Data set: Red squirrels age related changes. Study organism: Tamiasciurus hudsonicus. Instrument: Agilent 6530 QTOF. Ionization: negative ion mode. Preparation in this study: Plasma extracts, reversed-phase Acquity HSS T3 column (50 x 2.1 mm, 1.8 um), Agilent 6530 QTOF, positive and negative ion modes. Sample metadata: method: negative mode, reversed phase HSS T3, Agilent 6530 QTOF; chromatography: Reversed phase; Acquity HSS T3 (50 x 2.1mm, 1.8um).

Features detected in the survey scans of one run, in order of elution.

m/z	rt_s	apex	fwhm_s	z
978.530	1401	1.8e3	12	-
902.532	1401	1.4e3	11	-
845.573	1402	7.3e3	10	-
858.542	1402	3.3e3	13	1
435.348	1402	3.0e3	4	1
132.868	1402	2.7e3	62	-
868.569	1403	9.7e3	10	1
173.929	1403	5.6e3	4	-
129.936	1403	4.6e3	6	-
912.558	1403	3.4e3	10	1
297.279	1403	3.4e3	3	-
323.295	1403	3.0e3	5	-
836.540	1403	2.1e3	11	1
936.558	1403	2.1e3	11	-
165.895	1403	1.9e3	15	-
132.933	1403	1.5e3	4	-
642.344	1403	1.5e3	5	-
470.225	1403	1.4e3	3	-
555.463	1403	1.0e4	3	1
547.436	1403	9.1e3	3	1
423.228	1403	9.1e3	24	1
523.434	1403	8.0e3	3	1
690.413	1403	7.9e3	3	1
589.449	1403	7.4e3	3	1
453.394	1403	7.1e3	3	1
571.436	1403	6.3e3	3	1
119.036	1403	5.3e3	8	-
515.409	1403	5.2e3	3	1
676.406	1403	5.0e3	4	1
630.360	1403	4.9e3	4	1
702.416	1403	4.8e3	4	1
495.403	1403	4.7e3	3	-
451.380	1403	4.5e3	3	1
700.403	1403	4.3e3	4	1
527.410	1403	4.1e3	3	1
277.145	1403	4.0e3	4	-
475.379	1403	4.0e3	3	1
119.908	1403	4.0e3	19	-
499.379	1403	3.8e3	3	-
553.467	1403	3.7e3	2	1
425.400	1403	3.6e3	3	-
648.375	1403	3.3e3	3	-
716.402	1403	2.9e3	4	-
463.378	1403	2.8e3	4	-
145.925	1403	2.8e3	5	-
621.504	1403	2.5e3	3	1
672.400	1403	2.5e3	4	1
662.381	1403	2.4e3	4	-
675.417	1403	2.3e3	3	-
525.400	1403	2.2e3	6	1
650.389	1403	2.2e3	3	-
604.344	1403	2.1e3	4	1
780.517	1403	2.1e3	4	-
785.508	1403	2.0e3	4	1
714.389	1403	2.0e3	5	1
465.392	1403	2.0e3	3	-
132.938	1403	1.8e3	5	-
537.419	1403	1.8e3	3	-
231.930	1403	1.8e3	5	-
115.920	1403	1.7e3	4	-
492.368	1403	1.7e3	4	-
497.414	1403	1.6e3	3	-
121.905	1403	1.6e3	8	-
802.558	1403	1.6e3	4	-
663.418	1403	1.6e3	5	-
563.445	1403	1.5e3	3	-
601.474	1403	1.5e3	16	1
709.482	1403	1.4e3	4	-
717.517	1404	9.5e3	4	1
519.405	1404	6.9e3	3	1
493.389	1404	4.7e3	4	1
565.450	1404	4.5e3	3	1
688.401	1404	3.3e3	4	1
517.393	1404	2.9e3	3	-
659.385	1404	2.8e3	3	-
674.408	1404	2.8e3	3	-
644.344	1404	2.8e3	4	1
530.430	1404	2.4e3	3	-
598.489	1404	2.0e3	4	-
714.383	1404	2.0e3	5	1
714.500	1404	1.7e3	3	-
279.233	1404	1.7e3	12	-
489.383	1404	1.6e3	3	-
680.386	1404	1.6e3	4	-
163.898	1404	5.2e3	12	-
433.334	1405	2.8e3	3	-
878.583	1406	3.5e3	3	1
763.544	1406	2.6e3	2	1
615.443	1406	1.6e3	4	-
335.295	1406	2.0e3	3	-
762.508	1407	3.7e3	5	-
738.508	1407	2.9e3	10	1
826.560	1407	2.4e3	13	1
665.449	1407	1.9e3	4	-
900.522	1407	1.5e3	13	1
910.544	1408	4.8e3	12	1
832.528	1408	4.4e3	2	-
804.567	1408	1.5e3	4	-
583.376	1408	4.4e3	4	1
594.413	1408	2.0e3	3	-
705.517	1409	3.1e3	4	-
561.381	1409	2.2e3	4	-
629.365	1409	1.4e3	3	-
529.426	1410	7.5e3	9	1
605.406	1410	5.2e3	2	1
519.406	1410	3.0e3	3	1
673.394	1410	2.0e3	4	-
180.972	1410	1.8e3	52	-
656.379	1410	1.8e3	11	1
674.400	1410	1.6e3	5	-
646.356	1410	1.4e3	4	1
102.946	1410	1.6e3	5	-
894.573	1411	4.2e3	4	1
904.601	1411	3.9e3	4	1
641.454	1411	2.2e3	4	1
828.574	1411	2.6e3	9	-
852.573	1411	2.0e3	8	1
651.485	1411	1.7e3	4	1
929.538	1411	1.6e3	29	-
433.368	1411	1.6e3	3	-
433.235	1412	3.9e3	32	1
764.525	1412	3.7e3	13	1
569.473	1412	1.6e3	10	1
597.453	1412	3.6e3	9	1
637.432	1412	1.8e3	4	-
627.404	1413	2.2e3	3	-
748.514	1413	1.5e3	3	-
505.425	1414	3.1e3	9	1
706.500	1414	1.9e3	3	-
716.528	1414	1.8e3	4	1
829.576	1414	1.5e3	8	-
489.215	1414	3.6e3	23	1
591.463	1414	2.8e3	10	1
610.445	1414	1.6e3	3	-
761.548	1415	2.3e3	4	-
731.536	1415	2.1e3	4	-
242.943	1415	1.5e3	44	-
836.559	1415	9.4e3	4	1
914.575	1415	8.8e3	4	1
982.562	1415	2.9e3	4	1
904.548	1415	2.6e3	3	1
758.538	1415	1.9e3	5	1
691.467	1415	1.4e3	5	-
972.534	1415	1.4e3	4	1
555.443	1416	5.2e3	11	1
854.591	1416	2.8e3	10	1
682.392	1416	1.8e3	12	-
437.364	1416	4.0e3	4	1
589.436	1416	1.4e3	4	-
768.541	1417	2.1e3	4	1
207.924	1417	1.7e3	18	-
479.285	1417	1.6e3	10	1
381.336	1417	1.5e3	3	-
279.233	1417	1.4e3	14	-
551.467	1417	3.5e3	5	1
636.461	1417	2.8e3	4	1
962.573	1418	1.4e3	6	-
677.499	1418	9.0e3	4	1
667.471	1418	9.0e3	4	1
894.587	1418	5.8e3	6	1
860.557	1418	3.1e3	9	-
939.583	1418	1.5e3	7	-
607.425	1419	1.5e3	2	-
849.498	1419	2.4e3	3	1
917.480	1419	1.6e3	3	-
855.516	1420	5.8e3	4	1
777.496	1420	4.8e3	4	-
742.548	1420	3.7e3	3	1
440.226	1420	2.4e3	3	1
379.282	1420	2.2e3	4	-
732.525	1420	1.9e3	5	-
805.482	1420	1.7e3	5	-
651.482	1420	1.6e3	6	-
484.250	1420	6.0e3	4	1
923.503	1420	2.4e3	4	1
459.231	1420	1.6e3	5	-
871.595	1421	7.2e3	7	-
845.489	1421	2.1e3	4	-
459.226	1421	1.7e3	3	-
938.575	1421	2.8e3	9	-
531.442	1422	2.8e3	17	1
102.948	1422	1.7e3	17	-
255.232	1422	1.6e3	8	-
872.601	1423	8.3e3	4	1
896.600	1423	3.7e3	5	1
722.502	1423	3.0e3	3	1
940.585	1423	2.0e3	4	1
393.169	1423	1.4e3	5	-
337.311	1424	4.4e3	3	1
578.486	1424	3.1e3	10	-
510.266	1424	2.5e3	3	-
597.445	1424	1.5e3	8	1
704.432	1424	2.5e3	5	1
943.497	1425	1.7e3	6	-
881.525	1425	7.1e3	5	1
742.540	1425	3.1e3	3	-
657.498	1425	2.8e3	2	1
875.511	1425	2.5e3	5	1
831.500	1425	2.2e3	5	1
730.548	1425	2.2e3	3	1
